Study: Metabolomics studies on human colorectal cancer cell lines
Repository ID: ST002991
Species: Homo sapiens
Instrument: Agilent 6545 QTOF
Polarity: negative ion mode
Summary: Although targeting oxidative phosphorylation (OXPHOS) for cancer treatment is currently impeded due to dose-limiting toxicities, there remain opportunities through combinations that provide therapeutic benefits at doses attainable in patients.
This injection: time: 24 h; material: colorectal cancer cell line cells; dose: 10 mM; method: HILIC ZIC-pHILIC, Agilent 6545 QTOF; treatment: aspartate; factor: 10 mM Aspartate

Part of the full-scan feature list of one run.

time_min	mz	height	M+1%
30.25	472.965	2.3e3	-
30.25	440.983	2.2e3	-
30.26	444.996	8.8e3	-
30.26	430.973	7.8e3	-
30.26	688.951	6.2e3	-
30.26	480.970	5.1e3	-
30.26	372.976	3.9e3	-
30.26	92.996	3.1e3	-
30.26	268.162	2.7e3	-
30.26	340.986	2.5e3	-
30.26	173.005	2.3e3	-
30.26	66.010	2.3e3	-
30.26	178.994	2.2e3	-
30.26	238.127	2.2e3	-
30.26	788.942	2.0e3	-
30.27	339.924	5.7e3	-
30.27	255.252	5.6e3	-
30.27	380.998	5.0e3	-
30.27	430.996	3.8e3	-
30.27	96.960	2.9e3	-
30.27	139.999	2.7e3	-
30.27	99.926	2.5e3	-
30.27	79.969	2.3e3	-
30.27	325.046	2.1e3	-
30.28	155.989	8.0e3	-
30.28	146.040	5.0e3	-
30.28	265.153	4.7e3	-
30.28	156.004	4.6e3	-
30.28	355.076	3.4e3	-
30.28	234.956	2.4e3	-
30.28	162.956	2.3e3	-
30.28	599.600	2.3e3	-
30.28	313.169	2.0e3	-
30.28	332.923	1.9e3	-
30.29	115.934	5.8e3	-
30.29	208.042	5.5e3	-
30.29	364.893	4.6e3	-
30.29	189.033	4.5e3	-
30.29	604.013	4.5e3	42
30.29	853.167	4.3e3	52
30.29	132.938	4.2e3	-
30.29	343.056	3.8e3	-
30.29	265.168	3.7e3	-
30.29	653.085	3.4e3	-
30.29	788.181	3.4e3	-
30.29	561.864	3.3e3	-
30.29	342.046	3.2e3	-
30.29	355.079	3.0e3	-
30.29	254.042	2.8e3	-
30.29	78.968	2.7e3	-
30.29	327.187	2.7e3	-
30.29	364.915	2.7e3	-
30.29	472.119	2.3e3	-
30.29	433.093	2.2e3	-
30.29	382.904	2.2e3	-
30.29	137.955	2.2e3	-
30.29	630.014	2.2e3	-
30.29	651.099	2.1e3	-
30.29	1034.144	1.9e3	-
30.30	344.041	9.4e3	34
30.30	518.851	9.2e3	38
30.30	485.133	8.7e3	31
30.30	190.031	8.3e3	-
30.30	164.051	8.1e3	-
30.30	339.221	7.8e3	21
30.30	499.149	7.7e3	34
30.30	132.923	7.3e3	-
30.30	233.020	6.7e3	-
30.30	154.947	6.6e3	-
30.30	347.104	6.4e3	35
30.30	329.092	6.2e3	-
30.30	265.148	6.1e3	-
30.30	397.084	5.8e3	-
30.30	342.025	5.8e3	-
30.30	396.888	5.5e3	-
30.30	338.902	5.4e3	-
30.30	379.908	5.2e3	-
30.30	588.854	5.2e3	45
30.30	439.899	5.2e3	-
30.30	835.155	5.1e3	64
30.30	726.107	5.1e3	48
30.30	622.825	4.9e3	41
30.30	451.078	4.9e3	-
30.30	310.903	4.7e3	-
30.30	716.604	4.6e3	128
30.30	95.992	4.6e3	-
30.30	517.853	4.4e3	-
30.30	474.843	4.1e3	-
30.30	543.850	4.0e3	-
30.30	414.877	3.9e3	-
30.30	648.025	3.7e3	64
30.30	326.051	3.6e3	-
30.30	329.114	3.5e3	-
30.30	411.088	3.4e3	-
30.30	395.868	3.4e3	-
30.30	77.970	3.3e3	-
30.30	259.922	3.2e3	-
30.30	100.946	3.1e3	-
30.30	276.044	3.0e3	-
30.30	327.181	2.9e3	-
30.30	128.035	2.9e3	-
30.30	516.569	2.8e3	-
30.30	648.820	2.8e3	-
30.30	199.007	2.8e3	-
30.30	209.027	2.8e3	-
30.30	391.115	2.8e3	-
30.30	665.834	2.7e3	-
30.30	563.861	2.6e3	-
30.30	471.118	2.6e3	-
30.30	499.842	2.5e3	-
30.30	616.090	2.4e3	-
30.30	260.920	2.3e3	-
30.30	739.169	2.3e3	-
30.30	691.828	2.2e3	-
30.30	578.818	2.1e3	-
30.30	381.068	2.1e3	-
30.30	147.027	2.1e3	-
30.30	580.964	2.1e3	-
30.30	497.166	2.0e3	-
30.30	366.056	1.9e3	-
30.31	1047.907	8.6e3	23
30.31	165.018	8.4e3	-
30.31	232.924	8.0e3	-
30.31	817.145	7.2e3	50
30.31	326.031	6.9e3	-
30.31	297.173	6.5e3	-
30.31	670.098	6.4e3	53
30.31	544.846	6.4e3	53
30.31	100.934	6.3e3	-
30.31	292.893	5.9e3	-
30.31	344.062	5.8e3	-
30.31	380.926	5.5e3	-
30.31	373.083	5.5e3	33
30.31	708.096	5.1e3	77
30.31	135.970	4.9e3	-
30.31	500.840	4.8e3	42
30.31	257.925	4.7e3	-
30.31	608.105	4.7e3	59
30.31	416.112	4.6e3	-
30.31	484.904	4.4e3	-
30.31	137.940	3.9e3	-
30.31	183.013	3.7e3	-
30.31	1007.002	3.5e3	-
30.31	617.104	3.5e3	50
30.31	233.039	3.5e3	-
30.31	666.831	3.5e3	-
30.31	335.036	3.5e3	-
30.31	406.926	3.4e3	-
30.31	544.873	3.4e3	-
30.31	232.943	3.3e3	-
30.31	362.894	3.3e3	-
30.31	587.855	3.3e3	-
30.31	154.962	3.1e3	-
30.31	621.827	3.1e3	-
30.31	451.102	3.1e3	-
30.31	617.165	3.1e3	54
30.31	224.020	3.0e3	-
30.31	136.937	2.7e3	-
30.31	335.057	2.6e3	-
30.31	318.888	2.6e3	-
30.31	197.957	2.5e3	-
30.31	397.889	2.5e3	-
30.31	291.180	2.5e3	-
30.31	707.597	2.5e3	-
30.31	667.829	2.4e3	-
30.31	426.080	2.4e3	-
30.31	606.857	2.4e3	-
30.31	647.822	2.4e3	-
30.31	253.528	2.4e3	-
30.31	556.102	2.3e3	-
30.31	834.166	2.3e3	-
30.31	477.726	2.2e3	-
30.31	264.161	2.2e3	-
30.31	210.900	2.1e3	-
30.31	692.827	2.1e3	-
30.31	744.113	2.0e3	-
30.31	808.139	2.0e3	-
30.31	77.981	2.0e3	-
30.31	346.119	1.9e3	-
30.33	440.894	8.7e3	-
30.33	652.086	6.4e3	-
30.33	96.979	6.2e3	-
30.33	391.093	4.3e3	-
30.33	335.922	4.0e3	-
30.33	268.029	3.8e3	-
30.33	379.932	3.5e3	-
30.33	599.097	3.1e3	-
30.33	517.066	3.0e3	64
30.33	376.031	2.7e3	-
30.33	207.012	2.7e3	-
30.33	669.111	2.6e3	-
30.33	135.985	2.6e3	-
30.33	852.177	2.4e3	-
30.33	507.563	2.4e3	-
30.33	483.908	2.4e3	-
30.33	209.008	2.1e3	-
30.33	607.114	2.1e3	-
30.33	109.941	2.0e3	-
30.33	535.081	1.9e3	-
30.34	165.036	5.8e3	-
